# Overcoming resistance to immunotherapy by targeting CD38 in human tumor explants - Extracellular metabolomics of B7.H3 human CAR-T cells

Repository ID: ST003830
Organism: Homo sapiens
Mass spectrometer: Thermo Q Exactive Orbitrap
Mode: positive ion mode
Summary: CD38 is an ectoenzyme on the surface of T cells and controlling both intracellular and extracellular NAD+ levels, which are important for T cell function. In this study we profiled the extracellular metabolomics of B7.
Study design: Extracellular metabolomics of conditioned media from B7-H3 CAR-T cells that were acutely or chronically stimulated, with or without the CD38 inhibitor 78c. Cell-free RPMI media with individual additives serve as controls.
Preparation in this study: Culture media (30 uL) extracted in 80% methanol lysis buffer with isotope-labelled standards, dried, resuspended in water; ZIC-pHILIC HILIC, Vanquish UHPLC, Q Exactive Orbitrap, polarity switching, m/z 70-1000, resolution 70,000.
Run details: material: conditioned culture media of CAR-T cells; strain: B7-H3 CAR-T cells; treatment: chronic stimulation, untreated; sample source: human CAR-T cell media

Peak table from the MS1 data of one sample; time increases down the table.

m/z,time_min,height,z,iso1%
191.103,13.55,1.4e6,-,-
154.124,13.55,1.0e6,-,-
214.091,13.55,1.0e6,-,-
112.076,13.55,1.0e6,-,-
202.180,13.55,6.7e5,-,-
845.374,13.55,5.4e5,-,-
136.100,13.55,4.9e5,-,-
146.165,13.55,3.6e5,-,-
845.497,13.55,3.0e5,-,-
185.069,13.55,2.8e5,-,-
131.084,13.57,6.6e5,-,-
901.732,13.57,2.8e5,-,-
130.082,13.59,1.0e6,-,-
147.132,13.59,3.9e5,-,-
779.791,13.59,3.1e5,-,-
147.094,13.59,3.0e5,-,-
90.095,13.61,3.6e5,-,-
912.798,13.65,3.1e5,-,-
912.665,13.67,4.5e5,-,-
144.982,13.67,4.2e5,-,-
104.071,13.69,1.4e6,-,-
70.065,13.71,3.6e5,-,-
116.071,13.73,2.7e6,-,-
128.954,13.73,3.5e5,-,-
123.040,13.75,9.9e5,-,-
253.096,13.78,4.5e5,-,-
219.083,13.82,1.5e6,-,-
175.134,13.82,5.8e5,-,-
175.057,13.84,1.9e6,-,-
235.057,13.84,4.1e5,-,-
415.177,13.84,3.4e5,-,-
74.023,13.86,3.8e5,-,-
175.153,13.88,4.1e5,-,-
714.727,13.88,3.7e5,-,-
73.063,13.88,2.8e5,-,-
372.216,13.90,9.7e5,-,-
131.101,13.90,6.8e5,-,-
545.326,13.94,1.9e6,-,-
177.126,13.94,1.2e6,-,-
175.148,13.96,9.3e5,-,-
180.075,13.96,5.2e5,-,-
174.088,13.96,2.9e5,-,-
175.134,13.98,1.7e6,-,-
175.099,13.98,8.8e5,-,-
157.109,14.00,3.0e6,-,-
114.103,14.00,2.2e6,-,-
213.075,14.00,8.0e5,-,-
238.115,14.00,6.0e5,-,-
871.565,14.02,1.4e6,1,38
969.612,14.02,3.4e5,-,-
292.198,14.03,6.3e5,-,-
87.079,14.03,4.3e5,-,-
145.108,14.05,2.2e6,-,-
117.074,14.05,6.7e5,-,-
73.063,14.05,5.7e5,-,-
735.409,14.05,4.4e5,-,-
128.071,14.07,3.3e6,-,-
175.059,14.07,2.4e6,-,-
698.456,14.07,1.5e6,1,24
220.112,14.07,8.7e5,-,-
184.124,14.07,7.7e5,-,-
114.055,14.07,5.8e5,-,-
371.201,14.07,3.7e5,-,-
126.066,14.07,2.8e5,-,-
359.239,14.09,7.8e5,-,-
74.024,14.09,5.3e5,-,-
175.145,14.11,2.0e6,-,-
719.436,14.11,1.9e6,-,-
175.178,14.11,1.6e6,-,-
175.090,14.11,1.3e6,-,-
131.129,14.11,1.1e6,-,-
178.127,14.11,8.1e5,-,-
893.545,14.11,7.6e5,-,-
129.114,14.11,7.4e5,-,-
146.165,14.11,4.5e5,-,-
180.087,14.11,3.5e5,-,-
112.087,14.13,2.8e6,-,-
175.132,14.13,2.1e6,-,-
146.093,14.13,6.8e5,-,-
128.101,14.13,5.2e5,-,-
173.104,14.13,4.3e5,-,-
113.071,14.13,4.1e5,-,-
235.098,14.13,3.8e5,-,-
158.112,14.13,3.0e5,-,-
128.082,14.13,2.9e5,-,-
179.091,14.15,8.2e5,-,-
185.123,14.15,3.0e5,-,-
90.055,14.15,2.9e5,-,-
720.437,14.17,6.9e5,-,-
546.328,14.17,4.9e5,-,-
72.081,14.17,4.0e5,-,-
175.086,14.17,3.5e5,-,-
567.307,14.19,6.6e5,-,-
387.186,14.19,4.3e5,-,-
174.088,14.19,3.5e5,-,-
657.235,14.19,3.4e5,-,-
409.169,14.19,3.0e5,-,-
175.149,14.23,7.8e5,-,-
393.194,14.26,1.2e6,-,-
415.177,14.26,3.4e5,-,-
127.087,14.26,2.8e5,-,-
175.095,14.28,7.0e5,-,-
219.083,14.30,1.8e6,1,8
235.057,14.30,3.8e5,-,-
74.097,14.36,5.5e5,-,-
200.201,14.36,3.2e5,-,-
128.071,14.38,3.2e6,-,-
124.087,14.38,7.7e5,-,-
253.096,14.40,5.3e5,-,-
194.085,14.40,5.1e5,-,-
177.087,14.42,9.8e5,-,-
144.113,14.48,6.4e5,-,-
190.132,14.48,3.8e5,-,-
154.109,14.50,3.6e5,-,-
116.071,14.52,2.7e6,-,-
70.065,14.54,5.4e5,-,-
104.071,14.56,1.5e6,-,-
144.982,14.58,5.3e5,-,-
149.071,14.65,3.0e5,-,-
123.055,14.65,3.0e5,-,-
235.093,14.67,7.2e5,-,-
116.071,14.75,1.8e6,-,-
118.065,14.77,2.9e5,-,-
116.071,14.81,1.7e6,-,-
147.077,14.81,1.4e6,-,-
190.108,14.91,8.9e5,-,-
104.071,14.93,2.2e6,-,-
88.076,14.93,1.0e6,-,-
125.071,14.93,5.6e5,-,-
175.112,14.99,7.7e5,-,-
172.116,14.99,3.2e5,-,-
175.113,15.01,5.6e5,-,-
157.080,15.16,3.0e5,-,-
228.196,15.18,7.9e5,-,-
194.118,15.18,5.7e5,-,-
168.139,15.18,5.5e5,-,-
158.154,15.18,5.2e5,-,-
322.910,15.18,3.2e5,-,-
109.101,15.22,4.1e5,-,-
110.071,15.24,5.0e5,-,-
104.071,15.36,2.2e6,-,-
120.066,15.38,4.8e5,-,-
257.933,15.40,1.0e6,-,-
262.888,15.40,4.3e5,-,-
284.870,15.44,3.4e5,-,-
119.082,15.46,4.7e5,-,-
171.113,15.48,3.1e6,-,-
187.144,15.48,3.2e5,-,-
392.288,15.48,3.1e5,-,-
128.071,15.58,2.7e6,-,-
133.105,15.80,4.6e5,-,-
171.113,15.82,2.9e6,-,-
337.172,15.84,2.2e6,1,13
130.050,15.84,1.5e6,-,-
166.071,15.84,4.7e5,-,-
148.061,15.84,4.0e5,-,-
367.183,15.97,1.5e6,-,-
119.090,16.01,3.1e5,-,-
171.113,16.05,2.9e6,-,-
284.197,16.11,3.7e5,-,-
241.155,16.15,3.0e5,-,-
171.113,16.17,3.1e6,-,-
172.133,16.17,2.6e6,1,11
114.092,16.17,2.1e6,-,-
130.159,16.17,1.8e6,-,-
239.139,16.17,1.5e6,-,-
261.121,16.19,3.6e5,-,-
176.103,16.33,3.5e5,-,-
128.107,16.35,4.1e5,-,-
171.113,16.47,3.2e6,-,-
151.601,16.47,1.5e6,-,-
152.047,16.47,6.7e5,-,-
155.107,16.47,3.5e5,-,-
351.938,16.65,2.8e5,-,-
128.071,16.73,2.4e6,-,-
143.040,16.87,9.4e5,1,4
163.071,16.89,1.2e6,1,6
202.217,17.24,6.7e5,-,-
374.904,17.24,4.3e5,1,20
197.017,17.24,2.8e5,-,-
135.077,17.32,5.3e5,-,-
544.247,17.34,8.0e5,1,22
526.236,17.36,1.1e6,-,-
146.165,17.38,5.1e5,-,-
194.115,17.42,1.2e6,1,11
250.178,17.42,2.9e5,-,-
88.076,17.46,6.3e5,-,-
140.972,17.46,5.5e5,-,-
180.964,17.46,4.1e5,-,-
144.928,17.48,8.3e5,-,-
250.891,17.50,3.6e5,-,-
286.928,17.50,2.8e5,-,-
234.077,17.52,1.5e6,-,-
168.938,17.54,3.7e5,-,-
527.239,17.54,2.8e5,-,-
106.972,17.56,3.3e6,-,-
274.936,17.56,2.3e6,-,-
169.980,17.56,1.9e6,-,-
209.973,17.56,1.0e6,-,-
81.045,17.56,1.0e6,-,-
128.936,17.58,5.6e5,-,-
292.876,17.58,3.6e5,-,-
128.914,17.59,1.6e6,-,-
212.033,17.59,7.6e5,-,-
84.963,17.61,3.3e5,-,-
667.793,17.63,9.4e5,-,-
128.964,17.63,8.4e5,-,-
645.811,17.63,7.8e5,-,-
572.852,17.63,7.0e5,-,-
887.267,17.63,3.2e5,-,-
234.929,17.65,1.2e6,-,-
603.820,17.65,8.9e5,-,-
292.921,17.65,6.5e5,-,-
72.757,17.65,3.5e5,-,-
779.833,17.65,3.1e5,-,-
254.933,17.65,2.9e5,-,-
236.922,17.67,3.2e6,-,-
928.759,17.67,3.2e6,-,-
553.815,17.67,2.2e6,-,-
487.843,17.67,2.0e6,1,51
448.850,17.67,1.8e6,-,-
749.802,17.67,1.8e6,-,-
464.859,17.67,1.8e6,-,-
802.784,17.67,1.6e6,-,-
274.926,17.67,1.6e6,-,-
771.783,17.67,1.6e6,-,-
128.961,17.67,1.5e6,-,-
234.908,17.67,1.5e6,-,-
917.768,17.67,1.3e6,-,-
990.759,17.67,9.7e5,-,-
128.937,17.67,8.6e5,-,-
297.922,17.67,7.9e5,-,-
946.793,17.67,7.6e5,-,-
731.753,17.67,7.1e5,-,-
274.890,17.67,7.1e5,-,-
357.909,17.67,6.4e5,-,-
700.797,17.67,6.3e5,-,-
781.304,17.67,5.4e5,-,-
907.277,17.67,5.3e5,-,-
822.741,17.67,4.3e5,-,-
235.015,17.67,4.2e5,-,-
72.758,17.67,4.1e5,-,-
700.768,17.67,4.0e5,-,-
740.815,17.67,3.6e5,-,-
142.967,17.67,3.5e5,-,-
70.316,17.67,3.5e5,-,-
73.196,17.67,3.5e5,-,-
968.776,17.69,3.1e6,-,-
128.947,17.69,2.8e6,-,-
853.794,17.69,2.2e6,-,-
707.811,17.69,2.1e6,-,-
791.794,17.69,2.1e6,-,-
696.821,17.69,1.9e6,-,-
128.992,17.69,1.8e6,-,-
866.759,17.69,1.5e6,-,-
718.802,17.69,1.4e6,-,-
561.829,17.69,1.3e6,-,-
813.776,17.69,1.3e6,-,-
886.765,17.69,1.3e6,-,-
601.848,17.69,1.0e6,-,-
615.814,17.69,9.6e5,-,-
758.820,17.69,9.4e5,-,-
824.766,17.69,8.4e5,-,-
549.869,17.69,7.9e5,-,-
234.900,17.69,7.7e5,-,-
711.756,17.69,7.4e5,-,-
854.294,17.69,7.2e5,-,-
168.939,17.69,5.5e5,-,-
235.012,17.69,4.6e5,-,-
939.749,17.69,4.4e5,-,-
528.888,17.69,4.2e5,-,-
499.827,17.71,2.6e6,-,-
466.841,17.71,2.4e6,-,-
572.805,17.71,1.4e6,-,-
742.757,17.73,3.2e6,1,17
864.784,17.73,2.1e6,-,-
875.776,17.73,1.9e6,-,-
665.821,17.73,1.9e6,-,-
932.704,17.73,1.4e6,-,-
643.838,17.73,1.3e6,-,-
910.722,17.73,1.0e6,-,-
897.757,17.73,8.1e5,-,-
848.720,17.73,7.8e5,-,-
740.784,17.73,7.8e5,-,-
519.839,17.73,7.8e5,-,-
876.276,17.73,5.1e5,-,-
253.932,17.73,4.9e5,-,-
275.034,17.73,3.8e5,-,-
686.331,17.73,3.8e5,-,-
91.420,17.73,3.5e5,-,-
298.922,17.73,3.2e5,-,-
82.089,17.73,3.1e5,-,-
80.085,17.73,2.9e5,-,-
698.766,17.75,3.2e6,-,-
833.785,17.75,1.9e6,-,-
685.829,17.75,1.9e6,-,-
128.915,17.75,1.9e6,-,-
274.898,17.75,1.8e6,-,-
729.794,17.75,1.8e6,-,-
634.820,17.75,1.4e6,-,-
541.820,17.75,1.2e6,-,-
509.850,17.75,1.2e6,-,-
842.802,17.75,1.1e6,-,-
687.802,17.75,1.1e6,-,-
855.766,17.75,9.7e5,-,-
526.832,17.75,9.5e5,-,-
678.770,17.75,8.9e5,-,-
823.296,17.75,8.2e5,2,110
594.805,17.75,7.7e5,-,-
380.849,17.75,7.6e5,-,-
896.286,17.75,7.5e5,-,-
761.796,17.75,7.0e5,-,-
793.765,17.75,6.7e5,-,-
762.766,17.75,6.5e5,-,-
926.785,17.75,5.9e5,-,-
834.286,17.75,5.7e5,-,-
616.815,17.75,5.6e5,-,-
719.303,17.75,5.3e5,-,-
168.939,17.75,5.1e5,-,-
497.856,17.75,4.2e5,-,-
70.754,17.75,4.0e5,-,-
689.775,17.75,3.8e5,-,-
70.315,17.75,3.5e5,-,-
77.642,17.75,3.5e5,-,-
70.753,17.75,3.4e5,-,-
242.284,17.77,3.0e6,-,-
610.865,17.77,2.5e6,-,-
780.802,17.77,2.3e6,1,17
727.821,17.77,2.0e6,-,-
950.740,17.77,1.3e6,-,-
677.814,17.77,1.2e6,1,60
870.702,17.77,1.0e6,-,-
937.777,17.77,1.0e6,-,-
948.765,17.77,9.7e5,-,-
426.869,17.77,8.7e5,-,-
510.851,17.77,7.2e5,-,-
539.847,17.77,6.8e5,-,-
835.756,17.77,5.9e5,-,-
721.778,17.77,5.6e5,1,68
442.875,17.77,5.5e5,-,-
976.666,17.77,5.0e5,-,-
750.304,17.77,5.0e5,-,-
532.834,17.77,4.8e5,-,-
423.880,17.77,4.7e5,-,-
75.201,17.77,4.3e5,-,-
466.857,17.77,4.1e5,-,-
969.778,17.77,3.8e5,-,-
826.740,17.79,3.0e6,1,16
769.812,17.79,2.2e6,-,-
811.803,17.79,2.2e6,-,-
778.830,17.79,1.9e6,-,-
234.905,17.79,1.7e6,-,-
895.786,17.79,1.6e6,-,-
612.838,17.79,1.3e6,-,-
954.685,17.79,1.3e6,-,-
605.792,17.79,1.2e6,-,-
554.815,17.79,1.1e6,-,-
625.787,17.79,9.5e5,-,-
907.779,17.79,9.2e5,-,-
770.312,17.79,8.3e5,-,-
885.797,17.79,8.2e5,-,-
527.887,17.79,8.0e5,-,-
792.295,17.79,7.6e5,-,-
959.757,17.79,7.5e5,-,-
317.916,17.79,7.2e5,-,-
888.742,17.79,7.1e5,-,-
739.313,17.79,5.1e5,-,-
908.746,17.79,4.6e5,-,-
761.294,17.79,4.4e5,-,-
186.957,17.79,4.4e5,-,-
918.269,17.79,4.3e5,-,-
77.643,17.79,3.9e5,-,-
79.647,17.79,3.7e5,-,-
75.199,17.79,3.7e5,-,-
82.089,17.79,3.5e5,-,-
302.905,17.79,3.4e5,-,-
784.779,17.79,3.4e5,-,-
342.897,17.79,3.0e5,-,-
623.829,17.81,1.4e6,-,-
550.838,17.81,1.1e6,-,-
656.802,17.81,1.1e6,-,-
866.726,17.81,9.7e5,-,-
504.850,17.81,5.4e5,-,-
248.931,17.81,4.7e5,-,-
84.964,17.81,4.5e5,-,-
581.838,17.82,1.5e6,-,-
102.974,17.82,8.7e5,-,-
583.810,17.82,6.0e5,-,-
815.748,17.82,5.8e5,-,-
837.722,17.82,5.5e5,-,-
234.822,17.82,5.0e5,-,-
435.855,17.82,4.9e5,-,-
877.748,17.82,4.2e5,-,-
408.870,17.82,3.2e5,-,-
531.833,17.84,8.8e5,-,-
243.287,17.84,6.7e5,-,-
234.902,17.84,6.5e5,-,-
168.954,17.84,6.1e5,-,-
594.833,17.84,5.7e5,-,-
728.323,17.84,5.0e5,2,58
